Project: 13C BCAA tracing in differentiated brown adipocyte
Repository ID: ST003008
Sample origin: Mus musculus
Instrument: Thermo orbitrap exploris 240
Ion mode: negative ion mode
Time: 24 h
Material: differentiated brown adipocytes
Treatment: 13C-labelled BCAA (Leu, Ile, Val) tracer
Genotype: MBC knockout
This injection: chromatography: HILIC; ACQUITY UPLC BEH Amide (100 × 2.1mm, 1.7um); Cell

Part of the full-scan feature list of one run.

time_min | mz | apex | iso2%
0.31 | 201.0712 | 1.5e5 | -
0.53 | 293.1797 | 1.0e6 | -
0.53 | 87.0087 | 5.6e5 | -
0.53 | 146.9084 | 4.7e5 | -
0.53 | 124.0074 | 3.8e5 | -
0.53 | 281.2488 | 2.8e5 | -
0.53 | 168.9893 | 1.9e5 | -
0.54 | 279.1637 | 1.0e6 | -
0.54 | 187.0071 | 9.2e5 | -
0.54 | 209.0853 | 8.0e5 | -
0.54 | 172.9914 | 7.3e5 | -
0.54 | 337.2364 | 7.0e5 | -
0.54 | 126.9051 | 6.4e5 | -
0.54 | 195.0698 | 5.7e5 | -
0.54 | 365.2671 | 5.2e5 | -
0.54 | 314.9389 | 3.2e5 | -
0.54 | 411.2421 | 3.1e5 | -
0.54 | 239.0774 | 3.0e5 | -
0.54 | 421.2265 | 2.8e5 | -
0.54 | 158.9391 | 2.7e5 | -
0.54 | 381.2314 | 2.6e5 | -
0.54 | 88.0040 | 2.5e5 | -
0.54 | 304.0650 | 2.5e5 | -
0.54 | 337.2059 | 2.2e5 | -
0.54 | 337.1328 | 1.8e5 | -
0.54 | 367.2160 | 1.7e5 | -
0.54 | 156.0014 | 1.6e5 | -
0.54 | 171.0275 | 1.5e5 | -
0.54 | 269.2487 | 1.4e5 | -
0.54 | 466.3080 | 1.3e5 | -
0.54 | 481.2995 | 1.3e5 | -
0.54 | 72.9931 | 1.2e5 | -
0.54 | 465.2893 | 7.2e5 | -
0.54 | 181.0540 | 6.8e5 | -
0.54 | 156.9909 | 5.8e5 | -
0.54 | 316.9363 | 4.9e5 | -
0.54 | 469.2842 | 3.4e5 | -
0.54 | 179.0561 | 3.0e5 | -
0.54 | 94.0047 | 2.5e5 | -
0.54 | 208.9403 | 2.4e5 | -
0.54 | 117.9288 | 2.2e5 | -
0.54 | 367.2310 | 2.0e5 | -
0.54 | 257.0603 | 1.9e5 | -
0.54 | 318.9336 | 1.7e5 | -
0.54 | 75.0087 | 1.6e5 | -
0.54 | 255.9922 | 1.5e5 | -
0.55 | 410.1616 | 1.1e6 | -
0.55 | 424.1774 | 7.6e5 | -
0.55 | 179.9890 | 7.6e5 | -
0.55 | 665.3918 | 7.1e5 | -
0.55 | 248.9734 | 6.8e5 | -
0.55 | 687.3730 | 5.8e5 | -
0.55 | 201.0709 | 5.6e5 | -
0.55 | 489.1905 | 5.5e5 | -
0.55 | 423.1610 | 5.2e5 | -
0.55 | 112.9880 | 4.1e5 | -
0.55 | 81.2966 | 3.9e5 | -
0.55 | 426.1357 | 3.8e5 | -
0.55 | 258.1219 | 3.3e5 | -
0.55 | 455.2685 | 3.3e5 | -
0.55 | 160.9567 | 3.1e5 | -
0.55 | 279.1273 | 2.7e5 | -
0.55 | 226.0182 | 2.7e5 | -
0.55 | 201.0178 | 2.7e5 | -
0.55 | 201.0228 | 2.6e5 | -
0.55 | 383.1426 | 2.5e5 | -
0.55 | 201.0070 | 2.3e5 | -
0.55 | 201.0585 | 2.1e5 | -
0.55 | 129.0306 | 1.6e5 | -
0.55 | 121.0315 | 1.5e5 | -
0.55 | 84.8008 | 1.4e5 | -
0.55 | 679.4075 | 1.4e5 | -
0.55 | 212.0023 | 1.0e6 | -
0.55 | 659.3427 | 8.8e5 | -
0.55 | 203.0870 | 8.2e5 | -
0.55 | 167.0384 | 8.0e5 | -
0.55 | 673.3579 | 7.6e5 | -
0.55 | 200.9866 | 6.2e5 | -
0.55 | 305.1760 | 5.5e5 | -
0.55 | 161.9136 | 3.1e5 | -
0.55 | 417.2104 | 2.5e5 | -
0.55 | 425.1092 | 2.3e5 | -
0.55 | 162.9537 | 2.0e5 | -
0.55 | 369.1270 | 1.9e5 | -
0.55 | 96.9601 | 1.3e5 | -
0.55 | 210.9997 | 1.2e5 | -
0.55 | 88.0404 | 1.0e5 | -
0.55 | 155.9609 | 9.2e4 | -
0.56 | 396.1460 | 8.4e5 | -
0.56 | 281.0597 | 7.8e5 | -
0.56 | 281.1348 | 7.6e5 | -
0.56 | 645.3268 | 7.0e5 | -
0.56 | 467.3047 | 5.7e5 | -
0.56 | 483.1696 | 5.4e5 | -
0.56 | 77.7929 | 3.7e5 | -
0.56 | 409.1454 | 3.4e5 | -
0.56 | 79.9574 | 3.4e5 | -
0.56 | 475.1750 | 3.1e5 | -
0.56 | 183.0088 | 2.5e5 | -
0.56 | 116.0354 | 2.4e5 | -
0.56 | 412.1200 | 2.0e5 | -
0.56 | 121.9997 | 1.5e5 | -
0.56 | 121.0886 | 1.3e5 | -
0.56 | 80.9168 | 1.1e5 | -
0.58 | 337.1846 | 1.0e6 | -
0.58 | 382.1302 | 7.3e5 | -
0.58 | 182.9887 | 3.1e5 | -
0.58 | 395.1299 | 2.8e5 | -
0.58 | 111.9473 | 1.8e5 | -
0.59 | 310.9022 | 1.7e5 | -
0.59 | 617.0800 | 1.6e5 | -
0.61 | 203.0021 | 1.0e6 | -
0.61 | 447.0639 | 8.4e5 | -
0.61 | 360.0620 | 8.0e5 | -
0.61 | 73.0295 | 4.4e5 | -
0.61 | 179.0381 | 3.6e5 | -
0.61 | 154.9988 | 3.2e5 | -
0.62 | 91.0221 | 9.4e5 | -
0.62 | 297.0474 | 8.9e5 | -
0.62 | 223.0202 | 3.3e5 | -
0.62 | 91.0210 | 2.1e5 | -
0.62 | 305.0233 | 1.6e5 | -
0.62 | 180.0302 | 1.4e5 | -
0.62 | 209.0454 | 1.2e5 | -
0.62 | 320.9972 | 8.8e4 | -
0.64 | 349.2050 | 8.5e5 | -
0.64 | 266.1195 | 6.9e5 | -
0.64 | 202.0938 | 4.0e5 | -
0.64 | 483.0790 | 3.7e5 | -
0.64 | 114.9948 | 3.6e5 | -
0.64 | 188.9862 | 2.3e5 | -
0.64 | 281.1252 | 2.2e5 | -
0.64 | 292.9461 | 1.9e5 | -
0.64 | 212.0750 | 1.8e5 | -
0.64 | 135.0759 | 1.8e5 | -
0.64 | 265.0752 | 1.7e5 | -
0.64 | 134.0473 | 1.6e5 | -
0.64 | 374.8939 | 9.4e4 | -
0.64 | 101.0245 | 9.1e4 | -
0.64 | 203.0324 | 8.9e4 | -
0.64 | 114.9344 | 8.3e4 | -
0.64 | 118.9926 | 8.3e4 | -
0.64 | 196.9942 | 7.8e4 | -
0.65 | 126.9957 | 1.0e6 | -
0.65 | 224.0280 | 8.0e5 | -
0.65 | 172.9579 | 7.8e5 | -
0.65 | 299.0266 | 7.4e5 | -
0.65 | 113.9914 | 7.1e5 | -
0.65 | 202.0886 | 5.9e5 | -
0.65 | 285.0441 | 5.3e5 | -
0.65 | 232.9248 | 5.3e5 | -
0.65 | 254.9611 | 4.8e5 | -
0.65 | 314.9280 | 4.0e5 | -
0.65 | 437.0403 | 2.0e5 | -
0.65 | 133.0659 | 1.6e5 | -
0.65 | 336.9646 | 1.5e5 | -
0.65 | 396.9307 | 1.3e5 | -
0.65 | 165.0193 | 1.2e5 | -
0.65 | 237.0803 | 1.1e5 | -
0.65 | 414.8868 | 1.0e5 | -
0.66 | 82.9541 | 8.8e5 | -
0.66 | 115.9208 | 4.9e5 | -
0.66 | 130.0138 | 2.8e5 | -
0.66 | 84.9512 | 2.6e5 | -
0.66 | 166.0147 | 2.3e5 | -
0.66 | 179.0714 | 2.3e5 | -
0.66 | 119.0171 | 2.2e5 | -
0.66 | 232.9791 | 1.5e5 | -
0.66 | 85.0295 | 1.4e5 | -
0.66 | 186.0773 | 1.4e5 | -
0.66 | 154.9475 | 1.3e5 | -
0.66 | 154.0371 | 9.8e4 | -
0.66 | 112.0517 | 8.1e4 | -
0.68 | 135.9452 | 5.2e5 | -
0.68 | 246.0079 | 4.5e5 | -
0.68 | 183.0049 | 2.6e5 | -
0.68 | 137.9406 | 1.8e5 | -
0.68 | 204.9538 | 1.3e5 | -
0.69 | 350.2082 | 9.5e5 | -
0.69 | 149.0096 | 7.8e5 | -
0.69 | 130.9442 | 6.6e5 | -
0.69 | 241.0872 | 3.3e5 | -
0.69 | 116.9725 | 2.3e5 | -
0.69 | 200.0466 | 2.2e5 | -
0.69 | 121.9719 | 1.7e5 | -
0.69 | 341.1789 | 1.4e5 | -
0.71 | 196.0252 | 1.0e6 | -
0.71 | 144.0456 | 7.9e5 | -
0.71 | 253.1424 | 6.1e5 | -
0.71 | 309.2067 | 4.3e5 | -
0.71 | 193.0871 | 3.7e5 | -
0.71 | 179.0351 | 3.0e5 | -
0.71 | 213.0155 | 2.7e5 | -
0.71 | 431.3014 | 2.3e5 | -
0.71 | 183.0167 | 8.9e4 | -
0.72 | 277.1810 | 1.1e6 | -
0.72 | 269.1393 | 5.8e5 | -
0.72 | 157.1233 | 5.6e5 | -
0.72 | 301.2175 | 5.1e5 | -
0.72 | 155.0715 | 4.5e5 | -
0.72 | 202.0689 | 4.0e5 | -
0.72 | 349.2043 | 3.4e5 | -
0.72 | 305.1972 | 2.5e5 | -
0.72 | 267.0907 | 2.4e5 | -
0.72 | 98.0247 | 1.9e5 | -
0.72 | 149.9037 | 1.4e5 | -
0.72 | 169.1234 | 1.3e5 | -
0.74 | 340.2100 | 1.0e6 | -
0.74 | 365.2671 | 8.8e5 | -
0.74 | 178.9228 | 8.1e5 | -
0.74 | 180.9198 | 7.5e5 | -
0.74 | 269.2125 | 6.0e5 | -
0.74 | 238.9593 | 4.9e5 | -
0.74 | 373.2956 | 3.7e5 | -
0.74 | 134.8947 | 3.5e5 | -
0.74 | 151.0433 | 3.1e5 | -
0.74 | 235.1817 | 2.8e5 | -
0.74 | 217.8781 | 1.7e5 | -
0.74 | 260.0961 | 1.5e5 | -
0.74 | 221.1547 | 1.1e5 | -
0.74 | 162.0560 | 8.5e4 | -
0.74 | 118.9696 | 8.5e4 | -
0.74 | 136.8917 | 7.5e4 | -
0.75 | 401.8985 | 8.0e5 | -
0.75 | 243.8994 | 7.3e5 | -
0.75 | 417.8726 | 5.1e5 | -
0.75 | 245.8949 | 3.0e5 | -
0.75 | 486.8765 | 2.9e5 | -
0.75 | 204.0000 | 2.8e5 | -
0.75 | 219.9776 | 2.7e5 | -
0.75 | 267.0237 | 2.6e5 | -
0.75 | 502.8504 | 2.5e5 | -
0.75 | 235.9737 | 2.0e5 | -
0.75 | 206.9745 | 1.9e5 | -
0.75 | 236.9923 | 1.9e5 | -
0.75 | 210.9464 | 1.6e5 | -
0.75 | 437.9696 | 1.2e5 | -
0.75 | 222.9527 | 1.1e5 | -
0.75 | 283.0289 | 8.8e4 | -
0.76 | 143.9915 | 8.4e5 | -
0.76 | 162.9399 | 6.9e5 | -
0.76 | 332.8955 | 6.0e5 | -
0.76 | 161.9136 | 4.1e5 | -
0.76 | 124.9840 | 2.6e5 | -
0.76 | 247.9176 | 2.5e5 | -
0.76 | 148.9702 | 1.4e5 | -
0.76 | 185.0092 | 8.5e4 | -
0.78 | 135.0756 | 7.3e5 | -
0.78 | 193.0507 | 1.8e5 | -
0.78 | 169.0174 | 1.3e5 | -
0.78 | 289.9590 | 1.2e5 | -
0.78 | 143.0714 | 6.9e4 | -
0.79 | 242.1010 | 1.7e5 | -
0.79 | 375.1785 | 1.2e5 | -
0.79 | 321.1297 | 1.2e5 | -
0.79 | 228.0854 | 8.7e4 | -
0.81 | 239.1265 | 9.2e5 | -
0.81 | 188.9516 | 9.1e5 | -
0.81 | 253.1115 | 5.8e5 | -
0.81 | 179.0381 | 3.3e5 | -
0.81 | 225.1108 | 2.8e5 | -
0.81 | 245.0432 | 1.8e5 | -
0.81 | 193.0720 | 1.4e5 | -
0.81 | 248.0178 | 1.4e5 | -
0.81 | 239.0958 | 1.4e5 | -
0.81 | 196.9775 | 1.3e5 | -
0.81 | 255.1006 | 1.0e5 | -
0.81 | 314.9281 | 9.6e4 | -
0.81 | 252.1164 | 7.8e4 | -
0.81 | 88.0404 | 7.7e4 | -
0.81 | 203.0325 | 7.3e4 | -
0.82 | 229.1446 | 3.8e5 | -
0.82 | 292.0151 | 3.0e5 | 69
0.82 | 241.0216 | 2.8e5 | -
0.82 | 232.9248 | 1.6e5 | -
0.82 | 377.2362 | 1.2e5 | -
0.82 | 209.0454 | 9.5e4 | -
0.82 | 329.9889 | 9.0e4 | -
0.82 | 327.9919 | 8.9e4 | -
0.82 | 220.9988 | 7.2e4 | -
0.83 | 190.9486 | 7.9e5 | -
0.83 | 379.2518 | 5.0e5 | -
0.83 | 113.9914 | 4.0e5 | -
0.83 | 337.0238 | 1.3e5 | -
0.83 | 237.0803 | 1.1e5 | -
0.83 | 180.0302 | 1.1e5 | -
0.83 | 181.0273 | 7.4e4 | -
0.85 | 253.2174 | 8.3e5 | 14
0.85 | 353.2096 | 2.0e5 | -
0.85 | 317.2508 | 1.4e5 | -
0.85 | 289.9420 | 1.3e5 | -
0.85 | 413.2979 | 1.3e5 | -
0.85 | 375.2569 | 8.2e4 | -
0.85 | 315.1888 | 7.5e4 | -
0.85 | 335.2206 | 7.2e4 | -
0.86 | 241.2174 | 5.9e5 | -
0.86 | 133.9918 | 5.5e5 | -
0.86 | 206.9969 | 4.3e5 | -
0.86 | 126.9360 | 3.4e5 | -
0.86 | 205.0718 | 2.2e5 | -
0.86 | 286.9676 | 1.6e5 | -
0.86 | 166.0146 | 1.2e5 | -
0.86 | 228.0337 | 8.5e4 | -
0.86 | 298.9553 | 7.0e4 | -
0.87 | 206.9613 | 1.0e6 | -
0.87 | 135.9451 | 4.6e5 | -
0.87 | 284.9705 | 2.4e5 | -
0.87 | 128.9330 | 2.3e5 | -
0.87 | 323.1899 | 2.2e5 | -
0.87 | 225.1861 | 2.0e5 | -
0.87 | 260.9260 | 9.4e4 | -
0.87 | 262.9231 | 7.7e4 | -
0.89 | 213.1860 | 2.5e5 | -
0.89 | 287.9450 | 2.1e5 | -
0.89 | 149.0245 | 1.5e5 | -
0.89 | 127.0038 | 1.3e5 | -
0.89 | 162.9715 | 1.2e5 | -
0.89 | 130.9573 | 8.1e4 | -
0.90 | 133.9919 | 7.8e5 | -
0.90 | 263.1290 | 3.3e5 | -
0.90 | 296.9689 | 8.6e4 | -
0.90 | 298.9660 | 8.1e4 | -
0.92 | 115.0036 | 6.6e5 | -
0.92 | 112.0041 | 4.0e5 | -
0.92 | 146.0247 | 2.3e5 | -
0.92 | 299.0822 | 2.2e5 | -
0.92 | 361.0319 | 1.9e5 | -
0.92 | 215.0381 | 1.8e5 | -
0.92 | 233.9731 | 1.5e5 | -
0.92 | 91.0553 | 1.4e5 | -
0.92 | 321.1055 | 1.3e5 | -
0.92 | 295.1583 | 1.3e5 | -
0.92 | 235.9702 | 1.0e5 | -
0.92 | 83.0251 | 9.5e4 | -
0.92 | 369.1237 | 8.3e4 | -
0.92 | 302.0567 | 7.1e4 | -
0.93 | 211.0588 | 6.6e5 | -
0.93 | 214.0333 | 4.8e5 | -
0.93 | 236.0275 | 3.7e5 | -
0.93 | 187.0422 | 3.6e5 | -
0.93 | 135.0456 | 1.6e5 | -
0.93 | 277.1812 | 1.6e5 | -
0.93 | 135.0639 | 1.5e5 | -
0.93 | 173.0721 | 1.3e5 | -
0.93 | 379.1971 | 1.2e5 | -
0.93 | 175.0683 | 1.0e5 | -
0.93 | 305.8764 | 9.2e4 | -
0.93 | 155.0171 | 7.9e4 | -
0.93 | 135.0618 | 7.8e4 | -
0.93 | 145.0507 | 7.5e4 | -
0.95 | 415.3216 | 5.8e5 | -
0.95 | 112.9551 | 4.9e5 | -
0.95 | 231.0638 | 3.6e5 | -
0.95 | 233.0530 | 3.2e5 | -
0.95 | 511.3098 | 2.8e5 | -
0.95 | 71.0139 | 2.1e5 | -
0.95 | 375.1436 | 2.1e5 | -
0.95 | 281.1339 | 2.0e5 | -
0.95 | 273.1108 | 2.0e5 | -
0.95 | 95.9523 | 1.8e5 | -
0.95 | 301.1731 | 1.5e5 | -
0.95 | 219.0502 | 1.2e5 | -
0.95 | 341.2444 | 1.0e5 | -
0.95 | 94.9251 | 8.8e4 | -
0.95 | 307.1092 | 6.9e4 | -
0.96 | 193.0345 | 9.7e5 | -
0.96 | 203.9625 | 5.6e5 | -
0.96 | 205.9596 | 3.9e5 | -
0.96 | 195.0317 | 3.4e5 | -
0.96 | 286.1242 | 3.0e5 | -
0.96 | 344.2187 | 2.6e5 | -
0.96 | 307.1764 | 2.1e5 | -
0.96 | 137.9407 | 2.0e5 | -
0.96 | 209.0087 | 2.0e5 | -
0.96 | 89.0429 | 2.0e5 | -
0.96 | 203.0563 | 1.8e5 | -
0.96 | 351.0992 | 1.8e5 | -
0.96 | 482.2947 | 1.3e5 | -
0.96 | 345.0791 | 1.1e5 | -
0.96 | 126.9052 | 1.1e5 | -
0.96 | 230.0073 | 1.1e5 | -
0.96 | 155.1077 | 9.1e4 | -
0.97 | 203.0743 | 7.3e5 | -
0.97 | 106.0776 | 6.4e5 | -
0.97 | 133.0692 | 6.2e5 | -
0.97 | 451.2060 | 4.4e5 | -
0.97 | 334.9024 | 4.3e5 | -
0.97 | 332.9052 | 3.4e5 | -
0.97 | 378.1182 | 2.7e5 | -
0.97 | 336.8994 | 2.6e5 | -
0.97 | 457.3032 | 2.0e5 | -
0.97 | 216.0756 | 1.9e5 | -
0.97 | 202.0545 | 1.9e5 | -
0.97 | 187.0145 | 1.8e5 | -
0.97 | 305.0313 | 1.8e5 | -
0.97 | 207.0874 | 1.7e5 | -
0.97 | 445.1859 | 1.6e5 | -
0.97 | 277.0877 | 1.5e5 | -
0.97 | 202.1076 | 1.4e5 | -
0.97 | 363.0290 | 1.1e5 | -
